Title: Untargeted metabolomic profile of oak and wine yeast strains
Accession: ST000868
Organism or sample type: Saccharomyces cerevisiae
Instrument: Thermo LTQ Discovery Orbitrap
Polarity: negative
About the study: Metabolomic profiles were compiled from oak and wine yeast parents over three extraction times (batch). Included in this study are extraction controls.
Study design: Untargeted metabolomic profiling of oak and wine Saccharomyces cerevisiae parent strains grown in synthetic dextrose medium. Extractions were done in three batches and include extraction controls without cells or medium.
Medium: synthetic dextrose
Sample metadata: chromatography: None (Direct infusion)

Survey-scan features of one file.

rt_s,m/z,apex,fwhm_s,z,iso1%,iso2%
32,655.951,1.3e5,3,-,-,-
32,195.725,6.9e4,7,-,-,-
32,72.854,6.8e4,1,-,-,-
32,163.927,6.7e4,9,-,-,-
32,163.952,6.5e4,6,-,-,-
32,72.864,3.7e4,6,-,-,-
32,94.981,2.7e4,3,-,-,-
33,72.807,6.4e4,4,-,-,-
33,81.647,3.2e4,3,-,-,-
33,131.035,2.3e4,4,-,-,-
33,655.463,2.7e5,2,-,-,-
33,655.187,1.9e5,4,-,-,-
33,72.823,6.6e4,4,-,-,-
33,116.960,3.3e4,4,-,-,-
34,655.325,3.5e5,4,-,-,-
34,654.781,1.0e5,3,-,-,-
34,163.754,6.4e4,2,-,-,-
34,163.799,5.4e4,7,-,-,-
34,72.779,4.0e4,7,-,-,-
34,72.780,2.5e4,2,-,-,-
34,655.114,2.8e5,3,-,-,-
34,655.354,2.5e5,3,-,-,-
34,163.821,1.1e5,6,-,-,-
34,72.775,4.4e4,3,-,-,-
34,163.728,3.6e4,2,-,-,-
34,72.771,2.5e4,2,-,-,-
35,655.070,2.7e5,2,-,-,-
35,654.885,1.3e5,4,-,-,-
35,72.789,6.8e4,3,-,-,-
35,163.769,6.7e4,3,-,-,-
35,72.782,5.9e4,2,-,-,-
35,72.795,4.9e4,2,-,-,-
35,655.544,3.3e5,4,-,-,-
35,115.077,4.0e4,16,-,-,-
35,137.028,3.4e4,7,-,-,-
36,326.567,1.8e5,3,-,-,-
36,656.024,7.9e4,4,-,-,-
36,655.972,6.4e4,5,-,-,-
36,196.433,2.6e4,3,-,-,-
36,195.717,6.0e4,2,-,-,-
36,72.866,5.4e4,4,-,-,-
36,699.938,3.8e4,3,-,-,-
36,93.035,3.4e4,9,-,-,-
37,72.858,5.2e4,26,-,-,-
37,656.161,4.3e4,5,-,-,-
38,655.209,3.1e5,1,-,-,-
38,655.262,2.4e5,5,-,-,-
38,655.142,1.8e5,4,-,-,-
38,654.895,8.0e4,4,-,-,-
38,163.817,6.3e4,5,-,-,-
38,72.799,5.5e4,2,-,-,-
39,163.775,7.9e4,3,-,-,-
39,72.804,7.8e4,2,-,-,-
39,163.782,6.8e4,9,-,-,-
39,72.797,6.2e4,5,-,-,-
39,72.791,6.2e4,2,-,-,-
39,72.786,5.7e4,2,-,-,-
39,163.755,5.7e4,3,-,-,-
39,163.821,9.8e4,3,-,-,-
39,72.795,4.1e4,2,-,-,-
39,163.742,3.7e4,3,-,-,-
40,326.596,1.8e5,6,-,-,-
40,655.003,1.3e5,3,-,-,-
40,655.653,1.5e5,5,-,-,-
40,321.211,4.4e4,9,-,-,-
41,655.508,4.6e5,3,-,-,-
41,656.014,1.0e5,3,-,-,-
41,163.876,7.5e4,17,-,-,-
41,163.966,4.5e4,3,-,-,-
41,655.729,2.4e5,4,-,-,-
41,163.916,1.7e5,2,-,-,-
41,72.853,8.7e4,5,-,-,-
41,163.945,6.2e4,4,-,-,-
41,655.591,5.4e5,4,-,-,-
41,655.798,2.7e5,3,-,-,-
41,326.604,1.3e5,9,-,-,-
41,236.056,3.0e4,5,-,-,-
42,655.743,2.8e5,4,-,-,-
42,163.923,6.4e4,2,-,-,-
42,78.959,3.6e4,4,-,-,-
43,163.858,1.3e5,5,-,-,-
